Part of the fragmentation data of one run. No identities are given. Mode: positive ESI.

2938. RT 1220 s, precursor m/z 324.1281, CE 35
268.1961 999, 131.9844 127, 212.1995 31

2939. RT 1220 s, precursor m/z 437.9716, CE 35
394.0133 999, 419.0140 40, 419.9775 29

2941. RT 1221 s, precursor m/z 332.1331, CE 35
314.1763 999, 170.1114 77, 152.0659 61, 108.0802 26

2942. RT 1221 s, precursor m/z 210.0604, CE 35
192.8854 999, 174.9753 67

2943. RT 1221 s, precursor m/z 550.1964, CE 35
417.9888 999, 296.3644 561, 386.2255 559, 514.0568 511, 519.4338 457
505.2007 455, 532.0270 423, 452.1005 342, 358.0325 320, 346.2756 309

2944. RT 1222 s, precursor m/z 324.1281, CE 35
268.1857 999, 132.0632 144, 212.0933 25

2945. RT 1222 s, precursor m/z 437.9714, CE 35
394.0201 999, 418.9943 52, 420.0182 30

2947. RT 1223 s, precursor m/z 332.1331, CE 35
314.1840 999, 170.1249 85, 151.9557 72, 108.0541 28

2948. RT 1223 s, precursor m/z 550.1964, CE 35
299.3423 999, 533.3218 819, 464.0992 713, 489.8910 561, 328.1365 521
418.2286 489, 506.4178 474, 461.1514 377, 310.3608 347, 435.4203 346

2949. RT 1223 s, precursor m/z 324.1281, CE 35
268.1896 999, 132.0118 94, 212.1885 33

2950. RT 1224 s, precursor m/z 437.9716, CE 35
394.0196 999, 419.0183 52, 420.0716 31

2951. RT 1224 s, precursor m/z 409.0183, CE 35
391.0318 999, 319.1421 108, 347.0545 91, 362.9861 72, 373.1492 29
274.9575 23

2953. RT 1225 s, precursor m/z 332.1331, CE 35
314.1601 999, 170.0444 74, 152.0829 71, 108.0534 25, 136.0056 22

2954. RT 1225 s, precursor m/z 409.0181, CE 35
391.0213 999, 319.0796 118, 347.1035 86, 363.0285 75, 373.0599 43
275.0084 22

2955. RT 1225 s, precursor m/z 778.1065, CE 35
455.4679 999, 732.7119 859, 393.9284 601, 689.1428 558, 534.3647 219

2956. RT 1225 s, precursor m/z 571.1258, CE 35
553.3169 999, 379.1509 701, 535.2065 93, 423.9891 83, 439.1201 65
370.1495 49, 247.1539 38, 509.5239 35, 308.0863 32, 391.1810 28

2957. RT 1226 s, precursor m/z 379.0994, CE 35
361.0670 999, 247.1652 596, 360.1017 591, 305.3098 465, 250.2107 404
204.2119 253, 273.0931 219, 316.2537 206, 370.3399 199, 129.0632 170

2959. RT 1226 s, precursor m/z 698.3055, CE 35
221.0838 999, 593.3001 752, 479.3489 673, 527.7416 628, 505.3402 340
512.8257 270, 679.6812 119

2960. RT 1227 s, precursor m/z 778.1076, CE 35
573.8016 999, 616.4357 788, 393.0142 656, 689.9566 541

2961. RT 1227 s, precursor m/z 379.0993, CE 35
361.1302 999, 247.1331 549, 250.0970 510, 289.0202 507, 360.1887 374
316.7825 345, 304.9419 342, 284.2842 254, 342.3311 215, 216.1329 204

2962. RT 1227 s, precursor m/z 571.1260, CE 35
553.2126 999, 379.2345 553, 535.2125 318, 491.1760 39, 463.1251 37
423.2248 32, 371.1550 27, 467.1796 26, 278.1311 24, 363.1173 24

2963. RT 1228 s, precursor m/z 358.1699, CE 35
295.9551 999, 294.8401 928, 340.6657 864, 259.9378 218, 208.9466 181
185.0780 122, 115.0179 112, 230.1732 110, 339.9429 104, 178.8913 93

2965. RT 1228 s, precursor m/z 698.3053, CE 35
491.1451 999, 632.0805 869, 419.2532 735, 314.2579 625, 600.1724 542
597.9394 317, 636.0539 253, 578.3406 214, 525.1702 205

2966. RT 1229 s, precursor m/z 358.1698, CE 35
340.8090 999, 294.9657 615, 295.9623 379, 258.7460 223, 259.9126 149
342.0514 142, 185.0606 104, 209.9432 66, 339.3691 57, 294.2258 51

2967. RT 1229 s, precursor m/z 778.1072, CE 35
394.0958 999, 437.1387 908, 748.2488 798, 760.6635 795, 396.4183 766
759.3697 674, 454.2338 517, 630.7820 491

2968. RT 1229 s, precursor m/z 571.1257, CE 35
553.2375 999, 379.0945 579, 535.1635 248, 467.4479 58, 424.1077 52
409.1041 36, 562.2390 34, 548.1368 34, 363.2115 21

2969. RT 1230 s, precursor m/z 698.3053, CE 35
576.1769 999, 681.2239 897, 523.3034 545, 619.4506 520, 503.2085 361
383.1599 203, 580.9705 184, 391.4375 109, 349.2650 81

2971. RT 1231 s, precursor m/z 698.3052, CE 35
643.6052 999, 307.8721 103, 357.9531 66, 680.1384 53

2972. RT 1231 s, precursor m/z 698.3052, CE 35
589.3739 999, 463.2170 855, 534.9452 342, 579.8845 271, 432.9650 222

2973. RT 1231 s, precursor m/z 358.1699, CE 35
295.9665 999, 295.0151 805, 294.3380 389, 260.0546 221, 184.9662 170
208.9412 143, 209.9726 89, 150.0624 88, 230.1664 54, 137.0614 32

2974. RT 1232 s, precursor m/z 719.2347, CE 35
698.1011 999, 527.1559 915, 295.1492 341, 379.1348 286, 396.1456 213
395.1448 195

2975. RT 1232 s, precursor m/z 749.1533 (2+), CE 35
409.0853 999, 731.3244 912, 557.0975 725, 526.0515 634, 393.2269 416
364.7178 395, 394.9140 195

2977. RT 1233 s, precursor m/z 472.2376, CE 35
264.1252 999, 295.0630 229, 174.1362 160, 339.7221 113, 259.0355 91
426.1272 67, 453.4172 56, 454.3477 47, 346.9416 27, 448.7724 26

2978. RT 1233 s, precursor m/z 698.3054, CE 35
435.2358 999, 525.5147 770, 636.5698 486, 553.3134 469, 458.9214 448
498.7026 396, 368.9366 382, 680.9560 260, 554.6948 208

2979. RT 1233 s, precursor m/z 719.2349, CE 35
585.1208 999, 396.0941 796, 454.9138 711, 493.1111 585, 527.1369 392
700.3978 373, 395.4598 328

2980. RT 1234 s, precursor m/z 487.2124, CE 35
147.1099 999, 469.0378 360, 441.7887 198, 375.0479 166, 307.0260 151
425.2227 123, 469.8300 85, 367.0870 78, 233.0120 57, 409.1781 55

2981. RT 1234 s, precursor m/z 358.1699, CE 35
324.9783 999, 341.9763 857, 342.9453 846, 294.2625 652, 296.0107 603
297.0634 372, 271.3026 255, 324.1660 245, 289.0243 171, 258.8378 164

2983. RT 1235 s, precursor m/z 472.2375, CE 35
264.0113 999, 295.1145 241, 174.1195 175, 258.8681 158, 339.8488 116
368.1537 74, 425.0100 38, 426.1686 29, 294.0089 29, 454.2976 28

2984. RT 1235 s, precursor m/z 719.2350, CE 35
527.3110 999, 515.3511 707, 587.5084 344, 308.2278 265, 701.3749 257
553.4455 250, 379.4044 226, 529.0202 179, 511.4600 100, 413.2195 92

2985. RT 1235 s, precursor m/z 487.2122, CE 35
146.9664 999, 469.1104 348, 362.2180 262, 397.3848 230, 441.1784 192
295.2411 189, 286.7139 142, 390.4059 135, 468.0532 130, 358.0456 115

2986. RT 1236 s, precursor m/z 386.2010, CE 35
368.0136 999, 181.9597 896, 295.0605 559, 258.2752 405, 224.1801 355
324.3887 270, 114.9713 263, 258.9874 255, 295.6968 217, 237.0779 204

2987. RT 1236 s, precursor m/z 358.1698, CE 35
325.0076 999, 342.2274 768, 294.1074 705, 342.9252 700, 295.9998 544
296.9712 411, 341.3963 314, 294.9232 303, 271.2462 218, 288.8831 214

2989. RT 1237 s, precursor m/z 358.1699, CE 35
295.1106 999, 340.6649 569, 258.7725 395, 208.8402 139, 114.9259 100
226.0574 36, 150.0517 36, 163.0425 31, 257.8992 30, 240.9638 25

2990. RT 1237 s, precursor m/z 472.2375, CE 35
264.1537 999, 258.7684 245, 295.0605 218, 174.1509 148, 339.9138 111
368.2688 51, 395.2796 47, 345.0697 42, 240.9441 34, 263.0414 34

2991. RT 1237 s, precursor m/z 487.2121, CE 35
147.1325 999, 421.1880 817, 397.2101 353, 368.0965 350, 382.0814 312
422.1525 270, 383.1057 265, 469.2863 238, 440.2063 210, 468.6851 209

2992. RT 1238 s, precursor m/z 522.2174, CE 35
182.0167 999, 165.0418 177, 352.1971 71, 314.1279 35, 393.1035 26

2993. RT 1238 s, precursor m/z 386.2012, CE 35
294.9747 999, 182.0688 556, 274.1867 418, 258.1862 397, 368.2741 356
114.9863 352, 318.6815 266, 178.1408 227, 162.8077 212, 366.2252 205

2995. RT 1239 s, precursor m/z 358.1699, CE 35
294.9313 999, 340.6772 467, 258.9202 318, 294.2071 168, 114.9399 71
258.0801 67, 178.8143 31, 150.0293 30, 225.9684 25, 163.0198 22

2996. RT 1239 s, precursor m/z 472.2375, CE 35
264.0609 999, 294.9896 239, 368.6797 194, 265.0870 192, 427.1573 134
369.3825 79, 339.9420 73, 455.1557 62, 311.1316 54, 395.1857 54

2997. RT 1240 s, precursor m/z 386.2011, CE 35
368.0278 999, 294.9977 891, 340.7044 592, 281.9899 304, 371.8337 297
341.8555 254, 208.2449 239, 181.8287 207, 366.2751 190, 241.0195 170

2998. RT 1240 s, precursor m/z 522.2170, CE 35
182.0769 999, 164.9781 193, 352.2506 87, 363.2845 49, 504.2054 22
390.9917 22

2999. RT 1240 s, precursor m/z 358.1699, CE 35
324.9207 999, 342.9201 973, 294.2906 704, 341.9556 545, 297.0200 521
296.0452 457, 271.2282 249, 288.9549 232, 341.1617 186, 306.8071 124

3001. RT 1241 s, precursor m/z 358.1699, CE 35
294.8830 999, 340.8198 342, 258.8298 329, 340.1692 115, 208.9188 111
115.0037 64, 293.7580 37, 257.8777 29, 226.0407 27, 150.0925 25

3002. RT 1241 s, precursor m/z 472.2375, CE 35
264.1567 999, 265.2101 242, 258.7167 190, 294.9798 166, 368.6653 166
340.0844 165, 395.0051 61, 426.3014 60, 174.1540 50, 425.1997 44

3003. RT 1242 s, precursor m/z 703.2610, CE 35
363.2202 999, 684.5839 485, 574.3232 234, 657.4417 171

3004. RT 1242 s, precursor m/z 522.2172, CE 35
182.1337 999, 165.0483 162, 352.1611 64, 314.0870 30, 393.0989 24
391.2849 24, 429.3774 24, 363.1630 20

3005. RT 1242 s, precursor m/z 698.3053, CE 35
530.2258 999, 360.2392 420, 638.3666 410, 435.2563 349, 676.6754 273
603.6696 215, 579.7368 55, 567.3221 48, 492.0038 30

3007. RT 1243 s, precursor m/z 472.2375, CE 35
264.1104 999, 295.1011 361, 265.0628 268, 455.2118 189, 426.1888 165
339.6650 154, 427.3191 139, 325.1939 94, 352.0472 74, 463.6554 74

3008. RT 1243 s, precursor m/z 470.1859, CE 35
424.0618 999, 452.2292 370, 372.3632 311, 208.8714 276, 295.0372 264
453.2115 242, 251.1721 224, 338.2227 191, 380.0732 183, 274.0661 178

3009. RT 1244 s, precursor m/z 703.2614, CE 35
657.2469 999, 670.3769 599, 532.3644 417, 613.3821 406, 685.0582 319
363.3185 310, 581.2036 202, 612.2878 153, 621.3568 153

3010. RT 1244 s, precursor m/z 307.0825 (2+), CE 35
355.1170 999, 129.9487 902, 298.6296 854, 484.1787 690, 275.6831 555
269.6135 401, 242.6931 319, 538.2086 159, 409.1362 132, 356.1550 70

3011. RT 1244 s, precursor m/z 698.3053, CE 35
530.1156 999, 360.2267 237, 681.3797 83, 554.0103 63, 365.1776 50
665.3751 40, 653.6907 30, 567.2375 29, 468.4090 25, 402.1748 22

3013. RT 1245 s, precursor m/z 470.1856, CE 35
424.2470 999, 452.2881 962, 338.1259 385, 416.3623 340, 262.0527 276
219.1302 251, 251.2080 233, 201.9158 216, 378.2434 213, 382.1472 205

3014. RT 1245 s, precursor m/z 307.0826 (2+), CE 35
355.1806 999, 130.0072 861, 298.6672 844, 484.1740 595, 275.6206 418
242.6690 333, 269.5786 285, 538.3102 164, 409.1323 131, 381.1758 68

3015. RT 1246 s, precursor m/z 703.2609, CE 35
532.8076 999, 363.3634 818, 685.4308 515, 439.3615 363, 657.0827 350
381.3293 298, 512.4432 281, 535.2410 193, 640.6996 175, 347.3323 103

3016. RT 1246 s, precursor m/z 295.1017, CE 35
258.9431 999, 277.1837 753, 114.9167 728, 145.0517 565, 240.9391 366
132.8423 362, 96.9884 348, 228.0938 329, 276.3348 233, 249.0188 225

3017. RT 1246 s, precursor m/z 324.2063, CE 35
268.1697 999, 212.1619 36

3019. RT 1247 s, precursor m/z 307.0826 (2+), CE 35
355.1662 999, 129.9717 980, 298.5846 921, 484.2067 716, 275.6477 442
269.6424 371, 242.6279 351, 538.3353 195, 299.2630 133, 409.1443 110

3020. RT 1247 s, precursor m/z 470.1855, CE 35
452.2426 999, 424.1363 993, 274.0103 908, 355.2156 753, 219.9691 541
261.2810 474, 434.3085 460, 201.1050 458, 219.2205 448, 295.0865 434

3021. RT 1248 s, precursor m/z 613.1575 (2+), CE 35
484.3254 999, 355.1558 796, 595.2415 212, 466.3068 44, 409.2676 41
538.1337 30

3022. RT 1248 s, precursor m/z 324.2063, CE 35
268.1718 999, 212.1753 30

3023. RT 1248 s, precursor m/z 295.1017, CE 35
259.0374 999, 114.9526 748, 144.9343 641, 277.0905 630, 241.0169 467
96.9315 367, 133.0130 358, 276.3148 261, 205.0529 207, 271.1031 158

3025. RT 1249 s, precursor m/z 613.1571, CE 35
484.2632 999, 355.1369 910, 595.3464 270, 466.2184 64, 409.2920 42
538.3188 31

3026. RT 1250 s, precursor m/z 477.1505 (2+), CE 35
307.1447 999, 613.3041 92, 345.1856 26

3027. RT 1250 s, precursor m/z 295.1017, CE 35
114.9079 999, 277.0308 986, 259.1177 957, 241.0994 519, 144.9312 500
96.9918 440, 132.9085 411, 248.9135 365, 228.2878 292, 271.2348 255

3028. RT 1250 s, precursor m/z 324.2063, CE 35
268.1540 999, 212.1460 35

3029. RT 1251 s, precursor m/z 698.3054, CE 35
529.9994 999, 360.3329 260, 682.1295 72, 465.1388 51, 524.3453 33
663.9191 31, 549.2849 23

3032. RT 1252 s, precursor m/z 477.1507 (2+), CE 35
307.1193 999, 613.2721 79

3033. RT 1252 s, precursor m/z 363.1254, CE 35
231.2142 999, 272.9994 971, 333.1917 798, 315.0677 733, 275.1631 697
345.2246 634, 344.1544 528, 281.2578 509, 320.1198 476, 316.3002 433

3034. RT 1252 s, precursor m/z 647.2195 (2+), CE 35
303.0507 999, 477.0128 730, 558.2156 720, 295.2054 699, 439.1866 395
485.2852 355, 629.3080 355, 455.0465 354, 575.5391 297, 515.0979 240

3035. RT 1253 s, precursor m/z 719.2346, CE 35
587.6401 999, 657.8961 971, 684.5606 545, 298.3358 378, 495.1628 270
702.2734 270, 396.9719 192

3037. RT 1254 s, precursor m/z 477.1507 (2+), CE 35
307.1253 999, 613.2368 95, 345.2104 26

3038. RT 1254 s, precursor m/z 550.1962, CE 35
445.3428 999, 421.1506 928, 357.6534 773, 532.6265 681, 380.1833 413
342.0984 352, 364.2684 303, 383.2437 240, 504.5443 227, 460.0056 222

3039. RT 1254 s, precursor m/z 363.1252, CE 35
333.1063 999, 344.9591 796, 231.2093 770, 281.0890 639, 317.2714 544
275.0876 532, 282.1432 450, 273.0927 372, 315.1418 370, 327.1640 314

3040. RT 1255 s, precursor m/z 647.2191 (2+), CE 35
613.1946 999, 477.2007 776, 588.4622 687, 514.9144 672, 438.5226 642
601.3240 622, 491.5780 580, 619.8696 550, 287.1711 410, 471.2966 366

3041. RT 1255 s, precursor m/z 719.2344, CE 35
379.2637 999, 703.1234 854, 453.9580 565, 558.0844 562, 687.7078 559
701.3509 405, 395.0229 267, 396.2223 249, 556.7521 210

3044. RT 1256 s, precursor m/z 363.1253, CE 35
231.1041 999, 345.1541 826, 333.1094 720, 275.1201 700, 317.0610 651
272.9503 573, 281.2531 487, 229.0942 287, 261.0793 278, 316.1279 264

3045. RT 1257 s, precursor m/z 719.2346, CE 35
696.7289 999, 308.2750 548, 528.2870 352, 702.5287 336, 591.1163 316
588.2825 270, 245.7243 248, 395.0571 198, 225.1960 172, 464.0482 143

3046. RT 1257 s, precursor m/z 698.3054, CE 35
530.1876 999, 360.1445 469, 569.6070 150, 464.2090 94, 663.9015 78
368.9901 70, 522.1932 38, 587.2119 37, 479.1411 32, 607.7960 28

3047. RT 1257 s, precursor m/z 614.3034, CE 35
485.2510 999, 484.1995 798, 355.1512 765, 356.1731 479, 596.3262 285
595.3027 130, 410.2651 79, 467.2306 76, 515.9787 40, 409.1196 28

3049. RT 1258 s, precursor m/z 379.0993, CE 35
247.2278 999, 361.1448 998, 359.9126 374, 305.2354 301, 333.1910 288
314.0040 224, 249.0350 222, 186.9034 134, 323.2986 115, 316.0933 107

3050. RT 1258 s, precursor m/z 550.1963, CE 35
432.9396 999, 531.9832 986, 482.3506 758, 391.1142 757, 503.8570 661
203.1523 618, 346.3606 613, 531.2455 542, 474.0919 472, 416.2075 468

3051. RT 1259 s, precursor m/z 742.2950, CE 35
647.6758 999, 610.2432 707, 725.0461 554, 504.1172 533, 644.2067 399
548.9773 323, 534.2353 300, 424.2139 229, 564.0569 197, 595.5235 197

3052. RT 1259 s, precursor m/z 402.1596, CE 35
339.0123 999, 321.0633 407, 320.3712 190, 338.2868 159, 163.0232 45
303.0105 38, 356.1555 31, 208.9863 26, 383.8964 23, 366.8212 22

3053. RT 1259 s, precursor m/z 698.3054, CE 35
530.1609 999, 360.1480 312, 462.2069 35, 654.3505 28, 668.4658 27
572.3875 25, 389.9783 23

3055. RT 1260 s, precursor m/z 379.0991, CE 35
247.1434 999, 361.2630 275, 360.0689 223, 305.3428 197, 335.3315 121
348.2016 106, 319.3816 89, 333.1694 81, 242.1668 67, 332.0009 65

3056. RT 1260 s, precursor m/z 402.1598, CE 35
339.0601 999, 321.0309 548, 320.3263 177, 162.9751 63, 384.6931 57
302.9359 46, 208.9549 33

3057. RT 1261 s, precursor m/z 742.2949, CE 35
569.4271 999, 732.9356 776, 723.3024 662, 607.7684 413, 301.0647 286

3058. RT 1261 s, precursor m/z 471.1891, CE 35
425.1723 999, 453.0173 468, 276.9141 149, 335.2019 108, 453.9260 94
230.2919 84, 364.7768 80, 323.1182 78, 434.8212 76, 429.2446 75

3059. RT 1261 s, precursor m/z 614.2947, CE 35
485.3046 999, 355.1298 869, 356.1155 826, 484.2272 773, 596.3049 244
467.1135 97, 466.1458 83, 595.3969 80, 568.8514 59, 548.2562 50

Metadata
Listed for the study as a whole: Petroselinum crispum, blank sample
Mass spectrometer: LTQ-FT (Thermo Fisher Scientific)
Run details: organism: Petroselinum crispum; treatment: cultivation shelf grown; cultivar: Paramount; tissue: root
Project: LC-MS analysis of parsley
